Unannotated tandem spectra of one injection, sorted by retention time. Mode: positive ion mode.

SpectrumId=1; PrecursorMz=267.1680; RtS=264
267.165  1000
154.086  145
154.071  32
149.060  32
131.003  477
103.045  26
56.966  59
//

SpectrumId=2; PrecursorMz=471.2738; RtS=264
471.278  784
341.204  1000
245.183  282
193.113  376
113.057  288
86.099  84
70.072  76
//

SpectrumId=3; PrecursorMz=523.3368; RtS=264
493.157  32
463.151  124
445.174  91
391.110  57
365.136  83
348.102  27
292.032  25
279.096  446
245.181  1000
201.041  123
199.181  81
86.097  432
//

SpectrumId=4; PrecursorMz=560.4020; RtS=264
316.224  941
316.197  50
245.188  436
217.158  103
199.146  1000
171.149  828
86.093  181
72.082  118
//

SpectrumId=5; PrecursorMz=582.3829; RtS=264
338.205  1000
338.162  30
239.144  124
171.117  42
//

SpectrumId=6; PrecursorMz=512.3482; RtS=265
420.117  129
268.169  825
268.115  221
267.170  1000
245.181  70
213.122  92
154.085  207
//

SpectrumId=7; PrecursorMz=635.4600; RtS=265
543.218  27
391.261  23
390.152  92
373.235  34
322.176  31
245.188  1000
178.110  39
86.098  193
//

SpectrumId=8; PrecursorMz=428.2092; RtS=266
410.189  116
392.168  228
374.166  1000
344.190  320
344.172  746
340.164  848
245.097  360
213.113  251
151.096  212
150.090  633
70.066  48
//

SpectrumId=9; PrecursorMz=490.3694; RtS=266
406.209  189
311.204  55
267.165  102
246.201  196
246.181  638
245.182  1000
230.138  522
164.106  40
87.105  58
87.097  117
86.096  637
//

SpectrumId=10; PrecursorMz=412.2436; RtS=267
412.242  1000
394.158  83
368.158  29
365.982  29
322.000  27
320.094  82
281.124  51
275.961  38
275.941  38
241.090  12
231.942  35
223.077  34
207.105  11
205.138  11
201.912  33
117.060  17
86.101  64
//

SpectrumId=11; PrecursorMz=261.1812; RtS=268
215.123  280
205.101  205
201.884  68
200.088  68
188.060  262
169.026  62
149.072  58
140.917  227
131.000  930
130.065  169
130.060  556
122.068  53
105.065  49
93.059  92
86.098  1000
84.052  131
82.986  155
77.042  130
56.970  112
56.966  168
//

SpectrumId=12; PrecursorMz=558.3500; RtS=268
540.201  228
492.166  291
314.115  116
312.101  174
280.133  274
280.115  521
280.098  110
267.174  54
245.184  1000
227.146  49
214.112  96
213.133  143
213.120  215
199.177  92
86.102  76
86.092  122
//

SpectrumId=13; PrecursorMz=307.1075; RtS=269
289.139  189
260.964  45
233.138  85
219.111  41
217.089  41
184.943  339
182.923  75
181.093  1000
164.110  107
161.068  70
160.069  105
140.920  357
131.005  127
110.977  29
98.975  28
84.961  119
82.992  126
70.067  143
//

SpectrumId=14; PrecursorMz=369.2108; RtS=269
369.207  592
351.163  289
270.952  761
238.967  238
209.064  668
206.966  887
166.078  596
163.127  394
75.047  267
70.068  1000
57.037  658
//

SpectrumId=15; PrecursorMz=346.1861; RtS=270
328.179  360
310.163  1000
282.176  91
264.159  59
254.044  115
190.109  37
181.084  73
154.061  45
152.072  45
151.071  89
144.109  109
144.083  54
139.076  234
103.053  55
88.042  34
86.096  134
56.056  27
//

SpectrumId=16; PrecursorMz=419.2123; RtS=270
401.166  342
383.158  134
299.198  177
286.110  231
285.108  115
268.112  279
244.115  480
210.092  247
192.105  95
165.080  175
164.087  44
149.022  1000
132.068  39
72.082  116
71.092  230
57.073  193
//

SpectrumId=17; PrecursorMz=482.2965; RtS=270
320.097  127
284.149  80
213.124  1000
199.136  167
171.159  186
169.094  185
141.104  56
116.075  51
70.066  238
//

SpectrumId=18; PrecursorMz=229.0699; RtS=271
212.079  392
211.058  1000
209.057  519
193.060  125
183.096  162
173.030  236
170.082  117
169.051  428
157.082  262
155.075  168
143.029  143
141.060  142
137.017  315
136.971  140
136.929  158
131.005  308
130.087  478
127.043  202
118.919  490
117.014  194
101.022  135
62.986  142
//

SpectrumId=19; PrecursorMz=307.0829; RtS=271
290.133  85
253.106  237
225.102  224
217.099  73
211.094  144
205.093  71
181.096  1000
150.090  61
146.058  180
125.107  111
122.061  220
118.089  216
96.045  97
82.990  45
//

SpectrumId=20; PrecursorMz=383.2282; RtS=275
270.135  305
258.078  90
230.966  56
227.130  56
213.125  1000
203.075  26
155.081  104
127.090  73
116.073  250
86.097  138
70.067  658
//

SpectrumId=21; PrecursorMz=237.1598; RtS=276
237.158  1000
177.007  20
166.102  38
166.080  86
165.906  57
149.101  108
146.971  72
137.106  448
135.092  120
132.904  111
130.996  85
122.088  33
120.080  452
109.081  116
103.055  173
77.041  33
77.035  39
73.048  51
72.938  38
70.069  25
56.967  56
55.937  50
//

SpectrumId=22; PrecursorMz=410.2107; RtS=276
392.125  321
392.103  107
347.177  403
334.080  297
295.173  93
274.043  269
199.067  76
199.054  153
149.012  132
125.072  242
121.065  59
87.101  454
87.057  202
86.099  1000
//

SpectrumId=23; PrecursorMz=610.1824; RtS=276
400.977  343
384.948  112
355.069  1000
355.048  161
326.971  34
326.960  103
281.049  255
267.001  513
250.960  120
221.088  85
221.078  198
73.050  187
//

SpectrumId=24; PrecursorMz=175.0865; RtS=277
175.084  1000
159.083  31
159.060  31
147.094  59
147.052  474
132.072  112
130.058  84
129.050  56
120.044  335
119.071  40
119.058  160
115.053  52
92.906  177
92.051  94
89.946  46
84.960  135
77.043  64
71.956  41
65.042  39
56.975  55
56.966  166
51.028  52
//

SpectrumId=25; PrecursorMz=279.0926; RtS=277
279.092  156
201.045  99
183.033  27
149.023  1000
121.027  102
93.034  50
65.041  43
57.074  23
//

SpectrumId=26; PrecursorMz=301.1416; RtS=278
283.041  687
241.107  380
211.097  474
199.123  230
199.087  346
196.100  457
185.105  1000
184.099  333
172.927  322
170.058  319
87.103  229
86.093  303
71.070  69
70.068  205
//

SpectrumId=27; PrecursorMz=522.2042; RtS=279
504.226  619
487.140  456
462.156  296
430.135  286
405.096  278
370.063  133
342.131  956
336.124  379
290.103  470
268.018  508
244.084  215
187.108  754
159.115  1000
159.105  261
158.097  260
153.999  171
149.028  631
//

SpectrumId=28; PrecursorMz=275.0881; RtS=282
275.086  1000
133.962  61
132.957  60
118.920  229
98.979  235
90.902  50
86.098  49
84.085  192
//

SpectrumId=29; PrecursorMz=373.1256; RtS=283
373.129  131
357.065  812
355.149  128
355.117  298
355.095  213
295.061  155
283.049  247
281.061  265
269.000  1000
268.987  445
268.000  296
267.008  222
266.993  259
263.067  837
253.085  144
252.963  612
250.979  341
235.078  104
205.995  244
121.994  200
73.051  424
70.067  180
//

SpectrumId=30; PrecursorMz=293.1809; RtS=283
275.126  101
152.984  226
149.028  668
131.049  278
131.005  209
98.062  241
91.054  493
80.051  1000
72.080  103
//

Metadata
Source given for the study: vinegar
Instrument: Agilent 5977B,  TripleTOF5600
Material: commercial vinegar
Study: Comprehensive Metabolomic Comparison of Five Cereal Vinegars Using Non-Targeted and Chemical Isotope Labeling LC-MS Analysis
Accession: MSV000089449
